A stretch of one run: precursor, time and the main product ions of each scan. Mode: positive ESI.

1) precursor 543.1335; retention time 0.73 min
296.990 (3), 485.977 (14), 507.240 (8), 543.133 (100)

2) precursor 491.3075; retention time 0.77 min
164.025 (5), 192.498 (4), 290.928 (19), 491.301 (100)

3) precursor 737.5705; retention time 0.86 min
677.951 (5), 679.513 (100), 680.518 (20), 717.459 (6)

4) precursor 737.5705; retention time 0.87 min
100.111 (5), 458.244 (4), 625.471 (4), 679.513 (100), 680.518 (12), 697.679 (3), 717.461 (5), 737.562 (13)

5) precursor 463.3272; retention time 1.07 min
100.110 (38), 168.012 (18), 277.916 (72), 277.951 (5), 385.089 (23), 463.320 (100)

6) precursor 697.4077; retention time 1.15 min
156.980 (5), 267.103 (10), 407.176 (82), 408.180 (7), 496.854 (6), 660.875 (5), 697.407 (100)

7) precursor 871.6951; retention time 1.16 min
85.027 (16), 86.034 (14), 268.104 (3), 291.235 (100), 292.236 (10), 437.344 (5), 581.050 (6), 581.467 (69), 581.792 (4), 582.073 (4), 582.469 (13), 605.786 (4), 812.117 (4), 871.698 (14)

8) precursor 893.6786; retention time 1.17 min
252.805 (7), 313.218 (100), 314.215 (21), 603.447 (90), 604.245 (5), 828.877 (3), 893.675 (45)

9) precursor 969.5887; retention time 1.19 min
229.140 (6), 267.099 (6), 291.236 (100), 292.241 (5), 389.125 (42), 389.204 (7), 675.349 (5), 679.357 (41), 679.440 (7), 680.367 (8), 825.026 (4), 969.593 (15)

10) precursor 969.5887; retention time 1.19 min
291.234 (100), 679.352 (24), 680.363 (5), 885.022 (8), 969.578 (23)

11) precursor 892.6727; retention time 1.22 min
313.219 (100), 409.167 (21), 654.641 (34), 725.305 (37), 784.290 (5), 815.049 (7)

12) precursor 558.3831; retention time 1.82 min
165.049 (3), 251.129 (14), 460.413 (18), 558.382 (100)

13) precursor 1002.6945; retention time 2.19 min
399.330 (13), 417.335 (50), 418.336 (4), 470.384 (17), 550.340 (35), 887.700 (9), 905.699 (11), 906.705 (10), 985.664 (100), 986.667 (39)

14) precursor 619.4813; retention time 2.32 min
285.124 (6), 336.222 (6), 581.151 (10), 619.482 (100)

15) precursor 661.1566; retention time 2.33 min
73.064 (11), 195.125 (3), 237.075 (43), 661.152 (100)

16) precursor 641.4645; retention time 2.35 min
179.105 (11), 179.120 (3), 237.075 (7), 483.266 (4), 641.458 (100)

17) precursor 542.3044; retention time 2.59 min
115.074 (100), 129.049 (92), 165.126 (42), 195.136 (33), 355.175 (51), 366.831 (21), 439.231 (36), 451.272 (37)

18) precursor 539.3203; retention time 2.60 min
81.066 (25), 86.098 (18), 104.994 (22), 163.070 (52), 192.107 (18), 209.113 (24), 210.120 (53), 222.147 (13), 281.174 (22), 282.174 (18), 399.324 (11), 402.079 (9), 441.335 (5), 445.252 (11), 457.280 (10), 459.342 (100), 460.339 (14), 467.215 (20)

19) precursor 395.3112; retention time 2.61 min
121.062 (12), 124.117 (19), 143.068 (20), 149.127 (18), 150.134 (12), 165.156 (10), 168.111 (6), 176.149 (16), 210.136 (11), 210.157 (6), 239.149 (22), 241.154 (11), 244.216 (9), 301.161 (6), 323.266 (16), 341.272 (11), 358.283 (17), 359.287 (100), 360.289 (8), 377.302 (37), 378.263 (19), 379.307 (21)

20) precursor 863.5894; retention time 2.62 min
451.275 (100), 452.278 (9), 863.579 (40)

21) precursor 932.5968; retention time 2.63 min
107.965 (5), 435.302 (6), 499.280 (3), 520.278 (100), 521.284 (10), 852.681 (4), 869.590 (2), 932.589 (46)

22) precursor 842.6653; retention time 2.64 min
358.281 (13), 359.287 (24), 360.290 (3), 377.298 (100), 378.304 (11), 395.305 (3), 430.345 (23), 807.623 (8), 825.631 (5)

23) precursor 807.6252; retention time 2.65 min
107.088 (2), 313.218 (3), 341.276 (5), 358.281 (12), 359.287 (28), 377.299 (100), 377.365 (3), 378.305 (12), 772.340 (2), 789.607 (5), 807.624 (18)

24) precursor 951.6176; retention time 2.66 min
71.051 (3), 417.290 (11), 418.300 (3), 435.302 (66), 435.462 (4), 436.380 (10), 441.334 (100), 442.339 (19), 459.341 (29), 461.355 (7), 515.257 (7), 539.296 (8), 539.812 (4), 540.322 (5), 772.241 (4), 853.641 (18), 856.610 (6), 871.654 (23), 872.651 (7)

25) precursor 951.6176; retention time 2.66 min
435.301 (58), 436.302 (17), 441.334 (100), 459.346 (15), 488.731 (8), 538.328 (6), 539.304 (52), 540.311 (11), 565.011 (4), 853.645 (95), 854.666 (4), 863.560 (14), 871.659 (21), 872.650 (7), 934.589 (6), 951.611 (89)

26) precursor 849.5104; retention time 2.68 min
435.301 (10), 436.306 (10), 437.193 (100), 437.308 (11), 438.196 (11)

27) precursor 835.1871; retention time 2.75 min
87.041 (8), 263.087 (5), 437.195 (11), 439.198 (8), 536.068 (19), 835.183 (100)

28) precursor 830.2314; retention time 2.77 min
415.192 (4), 560.127 (16), 618.285 (6), 813.198 (100), 814.045 (5), 814.205 (25), 814.250 (2), 830.235 (16)

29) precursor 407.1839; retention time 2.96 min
115.064 (13), 119.083 (4), 133.061 (12), 177.160 (19), 189.124 (6), 195.122 (5), 215.063 (2), 260.156 (10), 361.178 (15), 407.181 (100)

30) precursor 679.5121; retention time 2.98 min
294.951 (9), 309.170 (9), 309.209 (3), 359.149 (6), 359.215 (5), 367.152 (27), 399.174 (23), 679.510 (100)

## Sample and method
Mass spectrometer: 6560 Q-TOF LC/MS
Study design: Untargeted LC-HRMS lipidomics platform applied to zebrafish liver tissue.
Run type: pooled QC
Title: Lipidomics of zebrafish liver tissues
